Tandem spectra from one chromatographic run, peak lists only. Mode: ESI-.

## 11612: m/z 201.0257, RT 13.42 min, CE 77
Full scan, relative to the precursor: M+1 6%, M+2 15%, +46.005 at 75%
59.0139:100 122.0778:4 157.0364:5

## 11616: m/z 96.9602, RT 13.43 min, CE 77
78.9591:1 79.9575:19 96.9602:100

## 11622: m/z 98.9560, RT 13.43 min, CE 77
79.9574:1 81.9532:25 98.9562:100

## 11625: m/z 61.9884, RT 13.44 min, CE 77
45.9935:7 61.9885:100

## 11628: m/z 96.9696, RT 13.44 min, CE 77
78.9591:8 79.9575:100

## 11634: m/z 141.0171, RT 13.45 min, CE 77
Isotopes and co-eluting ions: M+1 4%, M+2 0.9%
59.0140:100

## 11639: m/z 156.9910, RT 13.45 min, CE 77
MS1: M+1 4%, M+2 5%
59.0139:100 62.8976:8 76.9704:40 115.0416:9

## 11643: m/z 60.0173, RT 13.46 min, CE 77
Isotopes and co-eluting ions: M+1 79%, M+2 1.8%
60.0173:100

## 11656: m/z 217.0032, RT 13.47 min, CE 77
59.0139:13 79.9575:22 96.9603:100 103.1072:2 174.9926:2

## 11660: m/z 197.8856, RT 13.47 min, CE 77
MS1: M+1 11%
45.1324:9 57.6769:12 64.7241:10 69.5716:11 70.5836:12 82.9607:11 85.5886:11 100.9263:28 117.9288:100 150.6155:10

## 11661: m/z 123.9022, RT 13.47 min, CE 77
40.8013:5 42.4354:5 44.0749:5 64.5664:6 71.6898:6 93.3480:6 94.0299:8 115.2154:6 123.9023:100

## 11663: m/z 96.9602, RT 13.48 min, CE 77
78.9592:1 79.9575:20 96.9603:100

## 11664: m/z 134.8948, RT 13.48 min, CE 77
99.9259:13 134.8949:100

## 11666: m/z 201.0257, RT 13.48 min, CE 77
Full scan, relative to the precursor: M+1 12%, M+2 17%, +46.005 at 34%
59.0139:100 59.6614:4 85.2455:4 126.2255:5

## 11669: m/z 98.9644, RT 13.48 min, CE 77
81.9533:100 98.9645:82

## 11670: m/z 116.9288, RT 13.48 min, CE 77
55.9806:3 73.0295:25 99.9260:34 116.9287:100

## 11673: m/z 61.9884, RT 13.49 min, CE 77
45.9935:9 61.9885:100

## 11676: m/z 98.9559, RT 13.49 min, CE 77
79.9577:1 81.9533:23 98.9563:100

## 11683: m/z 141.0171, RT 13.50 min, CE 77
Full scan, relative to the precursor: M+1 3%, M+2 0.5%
59.0139:100 79.9579:1 113.0707:1

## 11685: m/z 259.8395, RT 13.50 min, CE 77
60.7259:6 74.9454:6 95.6394:6 99.9257:28 179.8829:100

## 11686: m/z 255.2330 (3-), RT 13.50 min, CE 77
95.5477:4 96.9603:41 98.9562:12 154.9479:6 156.9453:4 174.9390:4 187.3939:4 236.8951:5 255.2332:100 734.3090:5

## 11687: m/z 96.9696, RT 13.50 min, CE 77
78.9591:10 79.9575:100

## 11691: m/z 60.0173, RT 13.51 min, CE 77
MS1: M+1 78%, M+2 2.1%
60.0173:100

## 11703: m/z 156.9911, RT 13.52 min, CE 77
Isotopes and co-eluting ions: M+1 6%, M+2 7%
52.9924:9 59.0139:100

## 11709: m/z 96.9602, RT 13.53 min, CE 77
76.9703:1 78.9592:16 79.9575:20 96.9603:100

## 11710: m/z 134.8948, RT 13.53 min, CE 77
63.9221:1 99.9260:13 134.8949:100

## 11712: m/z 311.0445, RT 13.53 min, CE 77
79.9577:94 182.1394:63 229.0723:100

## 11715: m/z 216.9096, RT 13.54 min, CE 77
59.0140:100 79.9576:27 94.9523:10 96.9601:70 172.9924:13 174.9931:30

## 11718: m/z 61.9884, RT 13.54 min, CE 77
45.9935:7 61.9885:100

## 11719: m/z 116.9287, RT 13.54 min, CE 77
64.0237:1 73.0296:9 99.9259:39 116.9287:100

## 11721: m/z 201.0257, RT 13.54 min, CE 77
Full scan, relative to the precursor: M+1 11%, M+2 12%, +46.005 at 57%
59.0139:100 97.8523:5 186.9784:4 201.0271:7

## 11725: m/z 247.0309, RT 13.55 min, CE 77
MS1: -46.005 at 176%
64.9526:31 77.0115:41 124.0201:100 186.0483:29 203.2341:25

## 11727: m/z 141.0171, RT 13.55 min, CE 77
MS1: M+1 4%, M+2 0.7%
59.0139:100 141.0172:1

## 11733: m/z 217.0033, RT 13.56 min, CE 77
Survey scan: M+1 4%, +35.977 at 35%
59.0140:100 79.9576:13 96.9604:45 174.9930:26

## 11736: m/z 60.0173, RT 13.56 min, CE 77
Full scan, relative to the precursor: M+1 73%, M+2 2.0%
60.0173:100

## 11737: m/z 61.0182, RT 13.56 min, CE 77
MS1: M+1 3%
61.0182:100

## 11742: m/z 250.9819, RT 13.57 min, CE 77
64.7718:85 76.2209:98 113.8857:100 147.3700:85 213.1344:89

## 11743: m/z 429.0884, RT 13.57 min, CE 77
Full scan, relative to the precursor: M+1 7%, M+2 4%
53.9074:39 128.0357:100 143.0473:54 164.0420:38 304.0582:38

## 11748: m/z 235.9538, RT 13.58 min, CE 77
54.7718:34 59.0140:100 70.2243:39 175.6886:39

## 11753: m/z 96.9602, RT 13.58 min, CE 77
56.9660:2 76.9704:2 78.9592:46 79.9576:22 96.9605:100

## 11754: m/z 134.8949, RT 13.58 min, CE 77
99.9259:12 134.8949:100

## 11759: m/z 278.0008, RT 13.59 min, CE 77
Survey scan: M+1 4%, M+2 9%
61.9884:100 114.8867:56 117.9871:53 157.0843:53

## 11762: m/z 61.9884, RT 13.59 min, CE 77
45.9935:7 61.9885:100

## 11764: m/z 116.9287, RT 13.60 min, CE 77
73.0296:10 99.9260:27 116.9288:100

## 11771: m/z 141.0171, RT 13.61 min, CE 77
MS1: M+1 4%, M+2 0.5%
59.0139:100

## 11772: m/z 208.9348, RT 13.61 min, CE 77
47.8842:85 60.4423:87 66.1542:100 202.4652:88

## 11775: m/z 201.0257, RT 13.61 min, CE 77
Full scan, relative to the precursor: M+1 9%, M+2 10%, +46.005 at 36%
59.0140:100 107.8648:5 157.0370:5 201.0264:5

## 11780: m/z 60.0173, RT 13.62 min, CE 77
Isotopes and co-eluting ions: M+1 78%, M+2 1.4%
59.0141:1 60.0173:100

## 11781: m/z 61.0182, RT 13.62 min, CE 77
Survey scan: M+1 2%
61.0182:100

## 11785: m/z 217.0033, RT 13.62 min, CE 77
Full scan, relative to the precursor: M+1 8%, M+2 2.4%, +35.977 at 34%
48.8202:8 59.0139:100 60.7353:9 64.3015:8 66.4811:9 69.4327:8 96.9604:20 174.9930:23

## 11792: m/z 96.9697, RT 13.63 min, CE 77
78.9592:100 79.9575:30 81.0858:3 96.9697:28

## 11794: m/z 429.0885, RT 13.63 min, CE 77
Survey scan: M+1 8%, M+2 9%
52.1745:32 55.6142:36 72.2193:33 105.4469:35 128.0358:100 143.0473:39 192.6297:30 197.6644:33 230.6991:31 396.5244:31

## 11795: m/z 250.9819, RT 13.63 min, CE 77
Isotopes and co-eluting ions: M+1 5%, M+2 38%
79.0436:93 100.0939:95 117.8794:89 205.0275:100

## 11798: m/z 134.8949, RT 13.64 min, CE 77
44.9760:1 45.9826:1 84.8940:1 99.9260:9 134.8950:100

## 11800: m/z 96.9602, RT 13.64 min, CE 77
42.9764:2 78.9592:85 79.9576:20 96.9605:100

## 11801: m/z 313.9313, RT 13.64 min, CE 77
57.3605:12 61.9885:100 94.2989:11 115.0495:12 117.2745:12 118.3232:11 242.5481:12

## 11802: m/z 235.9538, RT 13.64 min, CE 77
50.4179:38 59.0139:100 63.8539:46 68.3410:36 69.5007:38 77.7589:35 84.7926:39 90.1334:36 179.8793:37

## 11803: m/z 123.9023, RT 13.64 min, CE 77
46.1201:8 62.8149:9 95.2448:8 112.8823:7 123.9021:100

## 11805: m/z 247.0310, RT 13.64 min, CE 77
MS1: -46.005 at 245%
77.0110:100 124.0200:67 153.0927:64 188.1042:63

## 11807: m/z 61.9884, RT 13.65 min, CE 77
45.9935:6 61.9885:100

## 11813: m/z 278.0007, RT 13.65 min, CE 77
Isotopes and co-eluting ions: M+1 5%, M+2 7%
61.9885:100 83.9314:69 95.0517:61 150.1194:63

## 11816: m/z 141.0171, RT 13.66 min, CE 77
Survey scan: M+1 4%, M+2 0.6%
59.0139:100

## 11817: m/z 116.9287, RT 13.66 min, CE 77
55.9735:1 73.0296:11 99.9260:36 116.9288:100

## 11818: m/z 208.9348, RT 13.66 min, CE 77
65.5418:89 65.6956:87 66.8756:94 94.9908:99 97.5898:84 125.1688:100 183.1737:96

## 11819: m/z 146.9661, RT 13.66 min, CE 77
55.0001:3 57.0349:3 61.9885:100 85.0295:3 118.9838:3 129.0199:8

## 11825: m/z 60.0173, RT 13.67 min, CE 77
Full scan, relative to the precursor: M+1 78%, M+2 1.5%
60.0173:100

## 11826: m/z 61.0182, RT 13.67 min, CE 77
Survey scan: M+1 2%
61.0182:100

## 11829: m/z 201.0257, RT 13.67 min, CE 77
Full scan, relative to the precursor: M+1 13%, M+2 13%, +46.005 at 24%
53.9211:4 59.0139:100 70.1131:6 71.5680:6 94.8185:5 99.1313:5 103.5562:4

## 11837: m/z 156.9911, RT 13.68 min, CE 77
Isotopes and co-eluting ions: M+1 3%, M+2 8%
47.6853:8 52.7597:7 59.0140:100 59.7576:8 62.4995:8 63.1876:8 104.6342:8

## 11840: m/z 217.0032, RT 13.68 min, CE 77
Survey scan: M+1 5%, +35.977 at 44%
59.0139:100 174.9946:22

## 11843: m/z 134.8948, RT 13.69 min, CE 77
46.0087:2 99.9260:14 134.8949:100

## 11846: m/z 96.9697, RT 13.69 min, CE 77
78.9592:100 79.9576:17 94.9552:3 96.9697:30

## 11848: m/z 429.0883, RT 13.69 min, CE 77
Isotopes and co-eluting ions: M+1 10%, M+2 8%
128.0358:100 143.0469:57 253.0905:25 304.0635:42

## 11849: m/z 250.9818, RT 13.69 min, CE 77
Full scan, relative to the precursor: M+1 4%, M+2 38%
62.0043:91 111.0233:100 135.9668:93 143.9538:83

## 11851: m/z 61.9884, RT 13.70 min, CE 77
45.9935:6 61.9885:100

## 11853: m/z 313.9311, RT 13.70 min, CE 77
61.9885:100 67.9870:10 72.0914:9 202.0318:11

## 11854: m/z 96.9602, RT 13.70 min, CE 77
78.9592:100 79.9575:24 96.9605:91

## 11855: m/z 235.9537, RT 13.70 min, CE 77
59.0141:100 153.5355:44

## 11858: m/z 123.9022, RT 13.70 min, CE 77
41.0147:7 67.9797:6 94.0301:10 123.9022:100

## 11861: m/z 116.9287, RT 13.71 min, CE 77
42.9724:2 59.0139:2 73.0296:8 99.9259:40 116.9288:100

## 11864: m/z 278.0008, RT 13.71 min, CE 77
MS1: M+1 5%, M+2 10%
61.9887:100 82.3808:77 106.8862:82 268.0673:78

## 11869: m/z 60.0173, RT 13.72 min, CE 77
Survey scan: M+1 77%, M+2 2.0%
60.0173:100

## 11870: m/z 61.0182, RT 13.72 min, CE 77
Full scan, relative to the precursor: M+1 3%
61.0182:100

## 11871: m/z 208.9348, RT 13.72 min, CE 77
74.0321:79 74.6350:100 80.8961:94 90.6225:89

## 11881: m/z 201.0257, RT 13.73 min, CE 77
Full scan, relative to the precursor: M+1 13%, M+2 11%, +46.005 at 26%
59.0139:100 89.1242:4 157.0357:7 201.0255:5

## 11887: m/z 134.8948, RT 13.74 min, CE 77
99.9259:16 128.9509:2 134.8949:100

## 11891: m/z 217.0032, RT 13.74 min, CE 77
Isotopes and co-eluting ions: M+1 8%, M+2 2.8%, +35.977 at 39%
59.0139:100 62.1041:10 63.8912:9 174.9929:23

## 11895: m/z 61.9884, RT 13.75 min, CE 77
45.9935:7 61.9885:100

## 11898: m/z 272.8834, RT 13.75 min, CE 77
99.9259:38 116.9286:100 123.1545:4 172.1403:4 185.0237:4 242.0268:5 254.8756:6 272.8845:9

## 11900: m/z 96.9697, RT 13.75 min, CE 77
76.9708:4 78.9592:100 79.9575:19 96.9697:33

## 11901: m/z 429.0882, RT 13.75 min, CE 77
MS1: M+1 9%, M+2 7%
74.0246:42 121.8547:37 128.0360:100 143.0467:59 175.0165:42 251.8956:34 304.0638:62

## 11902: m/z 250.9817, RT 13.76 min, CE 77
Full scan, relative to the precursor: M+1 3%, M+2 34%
54.4989:84 55.3481:88 63.6241:80 64.5534:79 74.4436:81 89.0414:78 141.3181:91 161.3420:100 189.0031:87

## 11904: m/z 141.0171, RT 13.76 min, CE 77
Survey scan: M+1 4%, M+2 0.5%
59.0139:100

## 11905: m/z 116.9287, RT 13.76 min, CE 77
72.9984:2 73.0296:11 91.9844:2 99.9260:34 116.9287:100

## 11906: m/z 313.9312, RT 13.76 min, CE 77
50.9528:11 51.0638:11 61.9885:100 224.1584:10 294.0357:10

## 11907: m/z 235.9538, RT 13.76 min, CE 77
58.0227:52 59.0141:100 82.9318:47 168.9492:50 214.1220:59

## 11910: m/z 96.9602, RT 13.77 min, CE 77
76.9703:4 78.9592:100 79.9577:14 96.9604:62

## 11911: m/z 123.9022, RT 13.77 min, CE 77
47.6224:10 53.9137:8 94.0305:10 123.9025:100

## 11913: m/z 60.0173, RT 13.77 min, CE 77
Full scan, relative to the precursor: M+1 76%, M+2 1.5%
59.0138:1 59.9856:1 60.0173:100

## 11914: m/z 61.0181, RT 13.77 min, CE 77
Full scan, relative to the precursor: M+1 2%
61.0181:100

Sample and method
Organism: Escherichia coli
Acquired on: Thermo Orbitrap Exploris 240
Sample: strain: clinical isolate; material: bacterial cell pellet; time: 0 h; treatment: untreated growth control
Study: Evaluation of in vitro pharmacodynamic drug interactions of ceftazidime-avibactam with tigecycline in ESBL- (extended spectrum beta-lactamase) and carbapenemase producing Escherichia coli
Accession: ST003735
